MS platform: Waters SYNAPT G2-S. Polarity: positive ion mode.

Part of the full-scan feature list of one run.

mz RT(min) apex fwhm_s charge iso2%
365.1367 0.12 5.5e2 10 - -
164.9308 0.16 2.7e2 9 - -
538.2942 0.16 2.5e2 7 - -
169.1450 0.16 1.8e2 9 - -
209.9815 0.17 3.9e2 6 - -
128.0194 0.17 3.1e2 8 - -
135.0670 0.17 2.0e2 8 - -
230.0452 0.17 1.5e2 8 - -
128.1189 0.21 3.7e2 6 - -
179.1287 0.24 4.7e2 8 - -
284.8494 0.26 2.9e2 10 - -
410.8566 0.26 2.3e2 9 - -
555.3673 0.28 7.6e2 3 - -
547.9311 0.33 2.5e3 13 - -
583.2534 0.36 7.6e3 17 1 -
526.7380 0.36 4.0e3 7 - -
435.1535 0.36 3.9e3 10 1 -
526.9657 0.36 3.8e3 9 - -
441.1412 0.36 3.6e3 10 1 -
526.6705 0.36 2.0e3 11 3 -
547.7266 0.36 2.0e3 16 3 -
118.0652 0.36 1.2e3 8 - -
527.5035 0.36 1.2e3 11 - -
657.0833 0.36 9.5e2 17 - -
525.2014 0.38 1.4e7 9 1 7
479.1957 0.38 1.3e5 9 1 5
389.1488 0.38 1.0e5 8 1 4
483.1905 0.38 8.6e4 9 1 5
315.1927 0.38 8.5e4 9 1 2
1127.2965 0.38 4.9e4 7 1 56
489.0733 0.38 4.0e4 7 1 14
437.1860 0.38 3.5e4 9 1 5
419.1602 0.38 3.0e4 9 1 -
569.1649 0.38 2.6e4 10 1 7
473.1012 0.38 2.5e4 9 1 -
526.1178 0.38 2.3e4 6 1 -
615.0967 0.38 2.3e4 7 1 37
579.1205 0.38 2.1e4 7 1 22
525.5184 0.38 2.0e4 6 2 -
165.0698 0.38 1.6e4 9 - -
544.1742 0.38 1.5e4 7 2 -
552.1605 0.38 1.3e4 6 2 -
1125.2971 0.38 1.3e4 6 1 -
465.1800 0.38 1.2e4 9 1 -
526.3318 0.38 1.1e4 10 1 -
526.4109 0.38 1.1e4 4 - -
527.1757 0.38 1.1e4 7 - -
255.1124 0.38 1.1e4 7 1 -
433.1385 0.38 9.4e3 9 1 -
609.1530 0.38 9.3e3 10 1 13
531.2089 0.38 9.2e3 10 1 -
525.6478 0.38 8.8e3 6 1 -
1143.2703 0.38 7.5e3 7 1 72
526.0868 0.38 7.4e3 8 1 -
507.1902 0.38 7.4e3 9 1 19
421.1890 0.38 7.3e3 9 1 -
525.7110 0.38 6.7e3 8 3 -
647.1067 0.38 6.4e3 7 1 31
391.1280 0.38 6.0e3 9 1 -
347.1380 0.38 5.9e3 9 1 -
329.1275 0.38 5.6e3 9 1 -
178.0774 0.38 5.4e3 9 - -
526.4412 0.38 5.1e3 8 3 -
579.1728 0.38 5.0e3 9 1 -
447.1685 0.38 5.0e3 9 1 -
277.1796 0.38 5.0e3 7 - -
225.0907 0.38 4.8e3 9 - -
457.1244 0.38 4.4e3 8 1 -
291.1951 0.38 4.4e3 9 - -
548.4338 0.38 4.4e3 9 - -
505.1727 0.38 4.3e3 10 1 -
179.0848 0.38 4.2e3 8 - -
527.2658 0.38 3.9e3 8 - -
527.0499 0.38 3.9e3 7 3 -
637.0785 0.38 3.9e3 9 1 60
107.0492 0.38 3.9e3 9 - -
357.1077 0.38 3.9e3 9 - -
548.3929 0.38 3.6e3 11 - -
526.4917 0.38 3.4e3 8 3 -
443.0683 0.38 3.4e3 7 - -
415.2105 0.38 3.3e3 9 - -
393.1356 0.38 3.3e3 7 - -
331.1872 0.38 3.2e3 9 - -
526.8834 0.38 3.2e3 8 2 -
567.1664 0.38 3.1e3 14 1 -
525.6083 0.38 3.0e3 9 - -
152.0620 0.38 2.9e3 7 - -
163.0539 0.38 2.8e3 8 - -
487.0786 0.38 2.7e3 7 - -
1103.3141 0.38 2.7e3 4 - -
345.1234 0.38 2.7e3 9 - -
357.1481 0.38 2.6e3 10 - -
607.2065 0.38 2.6e3 9 - -
299.2938 0.38 2.6e3 8 - -
526.6170 0.38 2.6e3 10 3 -
91.0543 0.38 2.5e3 8 - -
536.1858 0.38 2.5e3 8 2 -
677.0867 0.38 2.4e3 7 - -
374.1742 0.38 2.4e3 9 - -
524.1672 0.38 2.3e3 8 - -
297.1271 0.38 2.2e3 9 - -
415.1281 0.38 2.2e3 10 - -
292.2011 0.38 2.2e3 8 - -
593.1761 0.38 2.2e3 9 - -
239.0818 0.38 2.1e3 8 - -
806.2712 0.38 2.1e3 6 2 -
346.1273 0.38 2.0e3 8 - -
547.6399 0.38 1.9e3 12 3 -
387.1334 0.38 1.9e3 8 - -
373.1178 0.38 1.9e3 7 - -
224.0825 0.38 1.9e3 7 - -
176.0620 0.38 1.8e3 9 - -
237.0908 0.38 1.8e3 8 - -
577.1270 0.38 1.8e3 7 - -
547.5283 0.38 1.8e3 14 - -
547.7541 0.38 1.7e3 15 3 -
295.0936 0.38 1.6e3 9 - -
547.6749 0.38 1.6e3 9 3 -
327.1127 0.38 1.6e3 10 - -
72.9373 0.38 1.6e3 11 - -
548.7887 0.38 1.6e3 12 2 -
195.0804 0.38 1.6e3 9 - -
139.9876 0.38 1.5e3 10 - -
503.1293 0.38 1.5e3 9 - -
548.6338 0.38 1.5e3 16 3 -
265.0856 0.38 1.5e3 5 - -
371.1380 0.38 1.5e3 7 - -
715.0932 0.38 1.4e3 4 - -
515.2027 0.38 1.4e3 9 - -
163.1115 0.38 1.4e3 9 - -
594.1775 0.38 1.4e3 6 - -
297.0860 0.38 1.4e3 6 - -
519.1065 0.38 1.4e3 10 - -
549.1076 0.38 1.4e3 14 - -
123.0553 0.38 1.4e3 10 - -
189.0696 0.38 1.3e3 9 - -
343.1322 0.38 1.3e3 9 - -
221.1169 0.38 1.3e3 8 - -
613.1023 0.38 1.3e3 6 - -
256.0838 0.38 1.3e3 8 - -
600.1264 0.38 1.2e3 10 - -
624.1168 0.38 1.2e3 8 - -
116.9720 0.38 1.2e3 10 - -
547.5412 0.38 1.2e3 8 3 -
497.1696 0.38 1.1e3 9 - -
472.1359 0.38 1.0e3 10 - -
191.1430 0.38 8.8e2 14 - -
547.1831 0.40 6.1e6 10 1 5
526.2422 0.40 2.6e4 9 1 -
417.1435 0.40 1.2e4 8 1 -
525.9336 0.40 1.2e4 9 3 -
548.2231 0.40 1.1e4 10 1 -
615.2475 0.40 9.7e3 10 1 12
525.5661 0.40 9.2e3 9 1 -
338.3413 0.40 8.5e3 10 1 -
523.1851 0.40 8.2e3 8 1 -
166.0764 0.40 6.6e3 9 - -
526.5185 0.40 6.2e3 8 - -
539.1798 0.40 5.8e3 10 1 24
299.1022 0.40 5.4e3 9 1 -
525.8075 0.40 5.1e3 8 - -
181.1011 0.40 5.0e3 8 - -
587.1217 0.40 4.7e3 10 1 47
347.1820 0.40 4.6e3 9 - -
345.1083 0.40 4.5e3 8 - -
814.2569 0.40 4.3e3 4 2 -
219.1740 0.40 4.1e3 13 - -
269.0924 0.40 3.9e3 8 - -
205.1220 0.40 3.8e3 9 - -
548.3154 0.40 3.8e3 16 - -
429.1114 0.40 3.6e3 8 - -
420.1799 0.40 3.5e3 14 - -
373.0461 0.40 3.5e3 8 - -
526.4506 0.40 3.4e3 8 3 -
149.0597 0.40 3.3e3 9 - -
203.1064 0.40 3.3e3 9 - -
547.7352 0.40 3.2e3 5 1 -
525.9815 0.40 3.1e3 13 - -
211.0750 0.40 3.0e3 9 - -
547.8255 0.40 3.0e3 9 - -
271.2627 0.40 2.8e3 9 - -
491.1118 0.40 2.8e3 13 - -
223.0753 0.40 2.8e3 9 - -
527.3982 0.40 2.8e3 8 - -
377.1618 0.40 2.7e3 7 - -
477.1233 0.40 2.5e3 10 - -
526.9399 0.40 2.5e3 8 - -
488.0784 0.40 2.5e3 7 - -
547.5546 0.40 2.5e3 9 3 -
526.7237 0.40 2.5e3 8 - -
526.9785 0.40 2.4e3 9 - -
167.0844 0.40 2.3e3 7 - -
546.1734 0.40 2.2e3 9 - -
548.5125 0.40 2.2e3 9 2 -
207.0804 0.40 2.2e3 7 - -
547.6670 0.40 2.1e3 9 3 -
547.9077 0.40 2.1e3 13 - -
505.1190 0.40 2.1e3 9 - -
705.0658 0.40 2.0e3 5 - -
331.1432 0.40 1.9e3 7 - -
